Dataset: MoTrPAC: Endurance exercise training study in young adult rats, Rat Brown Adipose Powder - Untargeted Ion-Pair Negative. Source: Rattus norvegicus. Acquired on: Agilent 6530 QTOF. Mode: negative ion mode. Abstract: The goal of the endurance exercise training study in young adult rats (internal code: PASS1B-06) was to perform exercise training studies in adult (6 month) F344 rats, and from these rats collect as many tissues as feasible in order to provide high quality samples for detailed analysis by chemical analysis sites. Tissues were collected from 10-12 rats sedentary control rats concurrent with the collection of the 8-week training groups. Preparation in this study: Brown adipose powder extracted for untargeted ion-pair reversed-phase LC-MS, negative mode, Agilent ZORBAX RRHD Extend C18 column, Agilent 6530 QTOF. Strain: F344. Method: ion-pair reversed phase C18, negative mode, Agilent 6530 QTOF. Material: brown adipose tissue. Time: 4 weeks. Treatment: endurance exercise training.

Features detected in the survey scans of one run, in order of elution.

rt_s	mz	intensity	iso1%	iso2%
864	435.084	3.3e3	-	-
864	1162.012	3.3e3	-	-
864	1180.012	3.3e3	-	-
864	1027.999	3.3e3	-	-
864	1134.009	3.2e3	-	-
864	1190.014	3.2e3	-	-
864	1096.007	3.2e3	-	-
864	1112.009	3.1e3	-	-
864	1050.004	3.1e3	-	-
864	1104.007	3.1e3	-	-
864	1186.011	2.9e3	-	-
864	1030.001	2.9e3	-	-
864	1036.005	2.9e3	-	-
864	1013.997	2.8e3	-	-
864	307.145	2.8e3	-	-
864	690.005	2.8e3	-	-
864	1020.989	2.8e3	-	-
864	999.999	2.7e3	-	-
864	774.978	2.6e3	-	-
864	963.994	2.5e3	-	-
864	989.995	2.5e3	-	-
864	402.281	2.4e3	-	-
864	973.996	2.4e3	-	-
864	921.990	2.1e3	-	-
864	944.970	2.1e3	-	-
865	440.141	4.8e3	31	-
865	1132.009	3.5e3	-	-
865	1130.009	3.3e3	-	-
865	1176.005	3.3e3	-	-
865	1074.005	3.2e3	-	-
865	1192.013	3.2e3	-	-
865	328.186	3.1e3	-	-
865	1168.014	3.0e3	-	-
865	1007.997	2.7e3	-	-
865	1018.273	2.6e3	47	-
865	939.998	2.3e3	-	-
865	131.940	2.3e3	-	-
865	1030.991	2.3e3	-	-
866	566.289	6.3e3	-	-
866	567.293	5.9e3	-	-
866	309.141	5.1e3	-	-
866	638.040	4.2e3	-	-
866	1198.010	3.3e3	-	-
866	1052.000	3.3e3	-	-
866	1182.014	3.2e3	-	-
866	1146.010	3.2e3	-	-
866	1043.999	3.1e3	-	-
866	1039.998	3.0e3	-	-
866	977.992	3.0e3	-	-
866	1114.006	2.9e3	-	-
866	1110.008	2.9e3	-	-
866	998.003	2.9e3	-	-
866	1012.001	2.8e3	-	-
866	933.992	2.2e3	-	-
866	957.995	2.2e3	-	-
866	931.989	2.2e3	-	-
867	891.963	8.9e3	32	-
867	948.236	7.0e3	35	-
867	1061.911	5.8e3	-	-
867	1060.010	3.6e3	-	-
867	1138.009	3.4e3	-	-
867	648.311	3.4e3	-	-
867	1022.002	3.4e3	-	-
867	1154.009	3.4e3	79	-
867	1176.014	3.4e3	-	-
867	1122.986	2.9e3	-	-
867	991.999	2.5e3	-	-
867	994.005	2.5e3	-	-
867	970.219	2.3e3	-	-
867	251.192	2.2e3	-	-
868	976.940	8.3e3	-	-
868	503.360	8.3e3	35	-
868	702.246	6.7e3	35	-
868	520.267	6.4e3	-	-
868	389.293	6.2e3	-	-
868	957.166	5.7e3	40	-
868	617.270	5.6e3	56	32
868	1042.139	4.8e3	45	24
868	379.141	4.0e3	-	-
868	1098.005	3.6e3	-	-
868	981.991	2.8e3	-	-
868	365.220	2.3e3	-	-
869	787.219	6.8e3	43	22
869	872.193	6.0e3	48	25
869	494.271	4.6e3	-	-
869	595.289	4.5e3	-	-
869	1127.114	4.3e3	59	-
869	1194.013	3.9e3	-	-
869	964.327	3.0e3	-	-
869	1174.016	2.5e3	-	-
870	1146.885	5.7e3	-	-
870	794.923	5.6e3	-	-
870	572.295	4.3e3	52	38
870	1019.999	3.3e3	58	-
870	1084.001	3.2e3	-	-
870	1178.013	3.1e3	-	-
870	919.993	2.4e3	-	-
870	1059.003	2.3e3	-	-
871	494.310	3.9e3	-	-
871	1046.006	2.7e3	-	-
871	1138.004	2.4e3	-	-
871	1072.011	2.3e3	-	-
871	913.995	2.2e3	-	-
871	1004.002	2.2e3	-	-
871	949.997	2.1e3	-	-
872	1066.273	3.4e3	72	-
872	279.152	2.5e3	-	-
873	388.233	9.3e3	-	-
873	671.250	7.6e3	-	-
873	291.187	3.6e3	-	-
873	1181.090	3.1e3	-	-
873	810.569	2.4e3	-	-
874	501.301	1.1e4	26	-
874	756.222	8.3e3	-	-
874	295.217	7.0e3	-	-
874	841.197	6.9e3	-	-
874	926.173	4.9e3	-	-
874	1011.149	4.2e3	-	-
874	1096.122	3.8e3	-	-
874	544.269	3.5e3	-	-
874	987.996	2.8e3	-	-
874	1182.002	2.4e3	-	-
874	1100.012	2.3e3	-	-
874	1114.015	2.1e3	-	-
875	611.359	4.0e3	53	-
875	489.347	4.0e3	-	-
876	661.255	9.6e3	37	-
876	529.315	9.1e3	32	-
876	323.159	4.1e3	31	-
876	1160.907	3.3e3	-	-
876	974.256	3.0e3	-	-
876	283.253	2.7e3	-	-
876	683.237	2.5e3	-	-
876	573.359	2.2e3	-	-
876	1068.296	2.2e3	-	-
877	979.982	7.3e3	-	-
877	809.570	4.9e3	-	-
877	588.298	4.6e3	-	-
877	822.010	3.2e3	40	-
877	592.308	2.5e3	-	-
877	730.594	2.4e3	60	-
878	328.190	3.2e3	-	-
878	1022.348	2.1e3	-	-
879	570.313	3.3e3	-	-
879	1130.027	2.2e3	-	-
880	577.366	1.1e4	23	-
880	900.243	9.6e3	41	-
880	624.337	9.0e3	-	-
880	557.419	9.0e3	-	-
880	821.020	8.8e3	27	-
880	353.196	8.5e3	-	-
880	985.221	8.5e3	-	-
880	652.070	5.2e3	59	-
880	1155.172	3.5e3	-	-
880	752.482	3.3e3	-	-
880	382.124	3.1e3	-	-
880	1062.010	3.0e3	53	-
880	483.118	2.4e3	-	-
880	1186.031	2.3e3	-	-
880	907.002	2.3e3	89	-
880	1164.015	2.2e3	-	-
880	1104.024	2.1e3	-	-
881	1174.033	2.3e3	-	-
882	1075.974	3.9e3	-	-
883	808.583	9.0e3	-	-
883	1020.312	6.0e3	33	-
883	1000.287	4.9e3	-	-
883	734.397	3.7e3	-	-
883	316.916	2.8e3	-	-
883	283.259	2.3e3	-	-
883	1132.019	2.1e3	-	-
884	389.302	4.3e3	-	-
884	556.336	4.1e3	-	-
884	555.288	3.8e3	-	-
884	494.323	2.9e3	-	-
885	477.309	9.8e3	-	-
885	953.429	4.4e3	53	-
885	931.448	4.3e3	-	-
885	323.163	3.7e3	-	-
885	542.307	3.3e3	-	-
885	730.610	3.0e3	-	-
887	983.995	8.6e3	-	-
887	894.942	5.3e3	-	-
887	1038.011	2.3e3	-	-
887	495.302	2.2e3	-	-
888	544.280	8.6e3	31	-
888	546.303	6.6e3	24	-
888	496.313	5.1e3	40	-
888	597.295	4.6e3	-	-
888	653.246	4.6e3	-	-
888	489.366	4.0e3	-	-
888	911.764	3.5e3	-	-
888	996.743	2.7e3	-	-
888	714.240	2.2e3	-	-
890	609.256	8.9e3	-	-
890	557.428	5.4e3	-	-
890	1005.006	3.7e3	50	-
890	779.211	3.3e3	-	-
890	829.294	2.7e3	-	-
891	531.273	7.1e3	-	-
